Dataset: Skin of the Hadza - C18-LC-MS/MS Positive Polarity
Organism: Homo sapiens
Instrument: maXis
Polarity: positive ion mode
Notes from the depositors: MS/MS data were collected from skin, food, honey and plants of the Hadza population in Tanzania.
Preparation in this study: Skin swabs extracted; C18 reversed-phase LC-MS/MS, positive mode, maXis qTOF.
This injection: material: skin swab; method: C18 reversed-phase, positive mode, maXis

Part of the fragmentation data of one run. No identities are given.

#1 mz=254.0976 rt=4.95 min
**Vs >50%** 254.098; 172.095
**S 15-50%** 124.088; 194.108; 87.044; 232.017; 231.990; 140.009; 239.189; 140.044; 139.109; 214.118; 135.959; 191.029

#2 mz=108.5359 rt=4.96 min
**Vs >50%** 97.024
**S 15-50%** 97.993; 106.036; 95.032

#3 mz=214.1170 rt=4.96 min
**Vs >50%** 125.983; 83.975; 105.058; 171.019; 84.959; 149.942; 184.194; 133.084; 130.964; 143.994; 211.017; 83.020; 168.017; 173.957

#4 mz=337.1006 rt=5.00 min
**Vs >50%** 337.100
**S 15-50%** 134.090; 328.994; 331.212
**M 4-15%** 271.904; 319.276; 197.937; 169.196; 176.977; 223.130; 301.971; 313.097; 224.073; 296.883

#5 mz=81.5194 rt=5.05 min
**Vs >50%** 79.016

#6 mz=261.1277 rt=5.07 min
**Vs >50%** 261.130
**S 15-50%** 143.994; 213.964; 201.131; 148.056; 86.060; 180.016
**M 4-15%** 163.102; 258.041; 204.026; 160.969; 221.998; 143.039; 219.057

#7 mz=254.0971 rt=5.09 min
**Vs >50%** 254.098; 172.095
**S 15-50%** 133.064; 186.106; 87.042; 101.059; 214.103; 223.009; 151.100; 97.989; 184.966; 77.020; 170.795; 245.945

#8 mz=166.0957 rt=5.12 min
**Vs >50%** 124.084; 166.094; 143.993; 125.988
**S 15-50%** 164.012; 162.004; 84.959; 160.994; 152.971; 107.006; 142.960; 106.060; 158.026

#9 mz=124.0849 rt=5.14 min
**Vs >50%** 124.086
**S 15-50%** 111.035

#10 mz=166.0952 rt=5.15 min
**Vs >50%** 124.089; 166.095; 125.987; 143.996; 125.086
**S 15-50%** 84.959; 116.966; 142.967; 149.081; 142.984; 86.065; 119.102; 117.955; 162.002

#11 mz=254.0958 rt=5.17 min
**Vs >50%** 254.098; 172.097; 210.140; 195.000
**S 15-50%** 152.975; 235.164; 177.027; 210.055; 215.003; 194.001; 175.038; 195.094; 80.944; 173.100

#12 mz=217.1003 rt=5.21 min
**Vs >50%** 217.102
**S 15-50%** 113.102; 133.970; 185.120; 186.070; 183.083; 193.006; 199.995; 116.000; 177.022; 159.082; 194.969; 197.088; 131.973

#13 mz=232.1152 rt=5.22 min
**Vs >50%** 172.096
**S 15-50%** 87.042; 222.101; 213.995; 153.052; 209.080; 166.951; 190.959; 144.992; 197.085
**M 4-15%** 105.028

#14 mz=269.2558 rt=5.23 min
**Vs >50%** 269.255
**S 15-50%** 187.119; 119.080; 177.056; 159.080; 176.966; 197.160; 178.993; 213.071; 237.120; 255.190
**M 4-15%** 225.124; 207.032; 264.923

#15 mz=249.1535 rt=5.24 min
**Vs >50%** 136.074
**S 15-50%** 209.209; 187.056; 154.084; 231.118; 209.980; 192.131; 232.110; 124.085; 137.076; 192.093; 187.013; 184.987
**M 4-15%** 176.055

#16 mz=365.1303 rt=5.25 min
**Vs >50%** 365.127; 363.167
**S 15-50%** 172.102; 254.098; 312.038; 145.045; 123.075; 218.063; 231.127; 302.244; 342.045; 288.148; 255.028; 307.071

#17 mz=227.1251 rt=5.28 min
**Vs >50%** 83.085
**S 15-50%** 114.090; 84.087; 143.994; 208.135
**M 4-15%** 153.887; 142.079; 225.014; 163.966; 155.106; 205.037; 227.126; 178.990; 207.072

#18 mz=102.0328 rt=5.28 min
**Vs >50%** 79.016; 97.029; 88.023
**S 15-50%** 90.999
**M 4-15%** 100.032; 84.956; 91.024; 98.918; 98.105

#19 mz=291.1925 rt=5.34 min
**Vs >50%** 161.058; 179.066
**S 15-50%** 251.990; 167.098; 103.052; 270.088; 162.061; 260.985; 218.946; 204.009; 274.040; 180.072; 224.094; 269.853

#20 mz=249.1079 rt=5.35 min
**Vs >50%** 249.108
**S 15-50%** 245.092; 169.054
**M 4-15%** 191.020; 135.083; 107.086; 98.981; 227.074; 232.147; 178.048; 233.124; 119.082; 136.103; 156.055

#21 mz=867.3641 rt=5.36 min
**Vs >50%** 453.163
**S 15-50%** 454.164; 455.164
**M 4-15%** 437.188; 595.338; 452.179; 465.929
**W <4%** 707.267; 583.114; 379.836; 438.189; 747.043; 283.266; 792.609

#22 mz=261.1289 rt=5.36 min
**Vs >50%** 261.130
**S 15-50%** 239.075; 228.100; 127.048; 239.155; 248.076; 219.125; 177.054; 238.021; 203.033; 247.087; 200.125; 222.002; 186.076

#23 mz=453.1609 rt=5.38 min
**Vs >50%** 453.161
**S 15-50%** 433.167; 150.944; 293.811; 277.085; 331.209; 401.162
**M 4-15%** 379.331; 274.019; 433.200; 430.122; 283.978; 425.722; 407.731

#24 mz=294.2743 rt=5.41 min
**Vs >50%** 236.070; 80.945; 266.247; 225.118; 265.247; 221.115; 271.015; 161.056; 233.029; 200.029; 234.016; 254.085; 188.811; 201.028

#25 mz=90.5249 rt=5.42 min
**Vs >50%** 88.021; 79.021
**M 4-15%** 88.216

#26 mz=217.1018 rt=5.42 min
**Vs >50%** 217.103; 123.040; 169.991
**S 15-50%** 197.998; 105.039; 195.044; 114.094; 172.003; 159.082; 198.043; 205.080; 183.021

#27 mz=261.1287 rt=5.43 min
**Vs >50%** 261.127
**S 15-50%** 200.122; 205.943; 131.966; 162.001; 214.091; 169.056; 177.930; 192.882; 185.030
**M 4-15%** 143.998; 147.056; 222.003; 184.093

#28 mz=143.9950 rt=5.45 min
**Vs >50%** 125.986; 121.967; 128.985; 117.976
**S 15-50%** 83.018; 101.071; 143.998; 101.093; 109.100; 124.992; 124.050

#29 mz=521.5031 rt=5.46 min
**Vs >50%** 321.932; 498.492; 391.922; 508.015; 491.107; 161.052; 258.865; 307.225
**S 15-50%** 333.960; 507.979; 430.672; 460.238; 466.920; 392.871

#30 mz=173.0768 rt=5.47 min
**Vs >50%** 173.079; 114.091
**S 15-50%** 163.087; 159.050; 155.928; 127.973; 131.100; 119.080; 147.037; 168.049; 167.946; 149.037; 150.012; 154.971
